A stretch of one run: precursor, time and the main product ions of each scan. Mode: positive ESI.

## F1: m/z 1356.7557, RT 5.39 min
489.2471 100
730.9702 70
1152.7250 61
1151.7178 55
326.1770 55
731.4675 55
441.3176 53
1105.5928 46
136.0778 41
231.1764 41
1105.8405 40
673.3540 34
731.9735 34
197.1324 33
1094.6970 32
1105.3346 32
526.2824 29
169.1366 29
1106.0902 27
211.1480 26
261.1301 26
490.2511 25
1095.7015 25
324.2346 25
672.4289 25
615.8844 24
1264.8049 23
395.2385 23
120.0833 23
616.3856 22
217.1374 22
292.1319 21
367.2414 20
183.1537 19
421.1803 19
360.2008 19

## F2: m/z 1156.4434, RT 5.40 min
233.1009 100
217.1378 88
120.0838 88
245.1329 69
136.0792 61
231.1753 56
169.1370 54
226.1595 52
185.0957 52
395.2370 51
261.0956 51
731.4701 50
1151.7164 48
197.1323 45
730.9708 41
1152.7145 40
167.0846 38
526.2827 38
211.1481 37
714.3981 35
1094.6946 35
183.1531 35
958.5245 34
633.3526 33
226.1239 33
673.3511 33
346.1831 33
479.7649 32
367.2442 32
296.1655 32
354.2233 31
258.1128 30
292.1349 30
441.3153 30
70.0673 28
475.2270 28

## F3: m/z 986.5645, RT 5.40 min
120.0833 100
136.0785 96
231.1757 53
169.1370 53
86.0991 50
197.1331 45
292.1347 44
742.3896 41
441.3165 40
183.1529 38
211.1483 37
742.8901 37
730.9659 35
258.1136 31
421.1812 30
129.1051 29
731.4658 28
226.1219 27
326.1789 27
296.1667 27
616.3866 27
395.2341 26
217.1369 25
324.2352 25
216.1024 25
181.1012 24
367.2406 23
526.2720 23
278.1560 22
187.1480 22
101.0722 22
743.3940 22
110.0731 20
249.1661 18
201.1300 18
672.4242 18

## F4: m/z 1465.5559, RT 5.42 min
1151.7146 100
731.4702 96
730.9698 88
441.3167 72
1460.9257 66
1152.7224 59
1461.9363 58
1094.6927 46
226.1593 43
217.1375 41
231.1751 39
731.9685 36
673.3508 31
1095.6993 29
714.3995 28
615.8841 28
245.1346 27
1462.9342 27
616.3839 26
211.1496 25
475.2265 25
346.1834 24
169.1385 24
183.1532 24
328.1718 24
1463.9312 23
672.4283 22
1153.7252 21
1264.8088 19
136.0787 19
526.2791 19
1265.8058 19
898.5671 19
197.1320 19
795.4887 19
324.2360 18

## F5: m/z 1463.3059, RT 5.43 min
1151.7177 100
730.9656 91
731.4686 86
1460.9263 70
1152.7195 66
441.3165 61
217.1382 53
226.1586 50
1094.6917 42
731.9733 40
231.1739 38
714.3962 38
673.3492 38
245.1330 37
615.8840 31
169.1374 30
1095.6937 29
211.1483 28
395.2365 28
346.1823 26
526.2773 26
1153.7172 26
197.1330 25
1264.7987 25
328.1727 24
672.9288 24
742.4627 23
367.2421 22
616.3876 22
672.4279 22
898.5691 21
1265.8071 21
421.1826 21
183.1532 20
475.2270 20
326.1764 20

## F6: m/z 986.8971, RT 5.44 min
120.0834 100
136.0778 66
169.1369 58
197.1321 57
742.8916 56
742.3820 54
475.2315 51
326.1758 44
183.1523 43
86.0983 41
583.3330 40
226.1236 40
245.1324 38
216.1031 35
129.1045 35
217.1380 34
395.2359 34
187.1476 34
211.1484 32
340.1684 32
292.1359 32
354.2222 31
227.1072 29
231.1753 29
455.2740 28
296.1669 28
101.0732 25
453.2522 25
84.0472 25
673.3534 25
258.1143 25
278.1553 24
342.1891 24
730.9658 24
70.0676 24
296.2013 23

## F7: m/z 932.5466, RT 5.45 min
136.0782 100
914.5333 73
231.1747 68
169.1365 67
197.1317 65
801.4478 57
667.8539 50
292.1320 48
668.3564 45
441.3157 45
258.1122 42
211.1485 41
688.3619 40
915.5338 37
183.1538 37
541.2910 36
339.2098 34
730.9664 34
86.0988 33
615.8823 31
470.2509 31
802.4515 30
310.2182 29
410.2489 29
731.4680 28
670.4050 27
421.1767 27
557.3199 26
603.3298 25
539.3063 24
181.1003 23
510.8136 23
783.4912 22
921.5460 22
559.3392 22
101.0728 20

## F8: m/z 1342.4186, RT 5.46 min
475.2301 100
583.3333 69
1057.5558 52
326.1762 34
638.3604 32
227.1069 30
1032.6311 29
476.2331 27
1058.5597 26
584.3401 22
340.1676 21
1033.6298 19
1059.5551 16
300.1965 13
455.2755 12
1071.6077 12
603.2910 12
639.3674 12
296.2017 12
908.5060 11
342.1861 11
707.3898 11
968.5453 11
395.2685 10
933.5553 10
201.1273 10
463.2643 9
1072.6158 9
453.2519 9
409.2507 9
682.4049 8
968.0490 8
555.3376 8
477.2356 8
609.3511 8
197.1310 7

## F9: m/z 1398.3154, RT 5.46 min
1398.3149 100
1151.7162 39
801.4534 36
441.3151 33
541.2892 33
730.9639 30
914.5344 29
731.4653 26
339.2091 23
1152.7203 23
1094.6898 22
395.1991 22
183.1519 21
688.3612 21
1118.2670 19
413.2106 18
231.1761 18
410.2551 18
470.2544 17
1095.6947 16
1334.7086 16
211.1474 15
1264.8014 15
802.4458 15
342.1930 14
542.2921 14
136.0785 13
783.4870 13
1077.6046 13
670.4103 13
742.4556 13
395.2305 12
557.3228 12
1118.6106 12
615.8789 12
627.3452 11

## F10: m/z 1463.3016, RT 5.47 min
730.9675 100
1151.7164 93
1460.9366 67
731.4681 67
1152.7202 57
441.3146 54
231.1747 43
1094.6885 38
217.1373 37
731.9749 34
615.8823 33
1264.7963 29
1095.6967 28
211.1473 28
226.1573 27
673.3493 26
714.3935 25
245.1326 25
672.4260 24
328.1689 23
672.9241 21
898.5650 20
1153.7139 20
616.3843 19
475.2291 19
795.9932 18
715.3999 17
526.2836 17
169.1371 17
732.4686 17
442.3163 16
183.1513 16
742.4643 16
226.1204 16
197.1313 16
326.1761 16

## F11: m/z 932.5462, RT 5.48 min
136.0779 100
169.1368 51
231.1731 50
120.0833 44
197.1303 42
801.4443 30
421.1775 26
292.1364 26
914.5365 25
86.0980 25
667.8583 24
70.0678 23
258.1121 23
541.2916 23
342.1869 22
226.1216 22
339.2120 21
217.1368 21
183.1525 21
557.3179 21
211.1475 21
915.5375 20
668.3556 20
731.4636 19
84.0467 19
616.3809 19
367.2448 19
688.3610 19
310.2189 18
615.8820 18
245.1328 18
783.4861 17
470.2487 16
410.2523 16
101.0734 16
324.2354 16

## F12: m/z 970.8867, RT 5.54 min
231.1753 100
136.0783 98
339.2073 76
183.1530 75
169.1364 70
197.1315 67
120.0826 59
86.0986 58
211.1481 56
344.1315 51
656.3183 49
219.0836 49
292.1331 46
421.1798 44
670.4022 43
441.3137 40
916.4731 35
410.2466 35
783.4877 34
731.4651 34
615.8790 32
247.0798 32
258.1101 31
803.3882 30
557.3180 30
70.0672 29
324.2330 29
730.9654 27
510.8110 25
461.2755 25
226.1229 24
217.1373 24
454.2365 24
457.2160 24
171.0796 24
340.2103 24

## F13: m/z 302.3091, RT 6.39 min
302.3086 100
284.2973 14
106.0902 10
88.0775 8
258.2817 5

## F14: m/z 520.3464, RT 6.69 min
184.0747 100
125.0015 6

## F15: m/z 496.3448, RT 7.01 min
184.0751 100
104.1080 19
496.3449 17
185.0792 7
86.0965 6
258.1105 6
125.0005 6
313.2794 5
478.3328 5

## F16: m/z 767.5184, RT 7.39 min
767.5193 100
313.9621 3

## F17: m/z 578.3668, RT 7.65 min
578.3674 100
345.2395 4

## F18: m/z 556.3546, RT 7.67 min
556.3541 100
144.0768 7
553.3387 5

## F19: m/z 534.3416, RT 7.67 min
534.3438 100

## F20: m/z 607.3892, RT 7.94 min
607.3887 100
467.3742 12
468.3770 5
133.0859 4
144.0775 3

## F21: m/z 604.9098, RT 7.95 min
467.3756 100
133.0887 99
177.1113 61
333.1956 53
155.1044 46

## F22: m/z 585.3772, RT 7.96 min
585.3752 100
558.0256 4
333.1909 3
144.0765 3

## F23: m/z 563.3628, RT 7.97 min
563.3629 100
282.2809 6
133.0881 5
310.3138 5
166.0950 3
560.3577 3
311.3181 3

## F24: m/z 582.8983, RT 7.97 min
133.0877 100

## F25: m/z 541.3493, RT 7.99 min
541.3486 100
133.0871 4
289.1660 3
333.1933 3
365.1086 3

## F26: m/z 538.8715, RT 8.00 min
133.0874 100

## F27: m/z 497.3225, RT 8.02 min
497.3202 100
133.0879 4
377.2147 3

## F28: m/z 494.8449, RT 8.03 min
144.0752 100

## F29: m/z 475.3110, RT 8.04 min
475.3083 100
133.0871 7
89.0614 4
472.2988 4

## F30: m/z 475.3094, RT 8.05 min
475.3080 100
135.0072 6

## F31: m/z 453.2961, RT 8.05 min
453.2957 100
450.7905 10
450.2923 7
133.0842 6

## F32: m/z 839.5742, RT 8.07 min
839.5762 100
659.5900 1

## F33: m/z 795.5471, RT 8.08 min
795.5486 100
184.0742 1

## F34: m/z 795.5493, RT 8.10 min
795.5500 100
184.0761 5

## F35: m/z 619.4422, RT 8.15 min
619.4429 100
540.0082 81
477.9909 30
558.0198 26
455.9878 17
475.9970 17
393.9725 13
415.9741 10
331.9544 10
413.9792 10
541.0092 7
289.9442 6
269.9350 5
351.9608 5
333.9507 5
457.9874 4
329.9646 4
290.9314 4
373.9676 4
391.9786 4
291.9386 4
371.9698 3
245.9371 3
478.9854 3
352.9449 3
602.0239 3
274.9328 3
395.9668 3
309.9475 3
559.0279 3

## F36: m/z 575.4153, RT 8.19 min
575.4167 100
519.2631 11
303.1932 4

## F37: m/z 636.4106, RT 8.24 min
636.4098 100
519.2562 5
333.1824 4

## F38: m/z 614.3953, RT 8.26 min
614.3945 100
133.0834 4

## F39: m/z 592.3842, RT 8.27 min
592.3831 100
184.0741 25
177.1124 4
133.0885 4

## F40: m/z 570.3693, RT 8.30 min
570.3716 100
133.0847 4

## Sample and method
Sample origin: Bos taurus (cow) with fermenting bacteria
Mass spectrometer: maXis
Sample: method: C18 reverse phase, positive ESI, maXis Impact; extract: ethanol-water (19:1); brand: Kroger; material: yogurt
Project: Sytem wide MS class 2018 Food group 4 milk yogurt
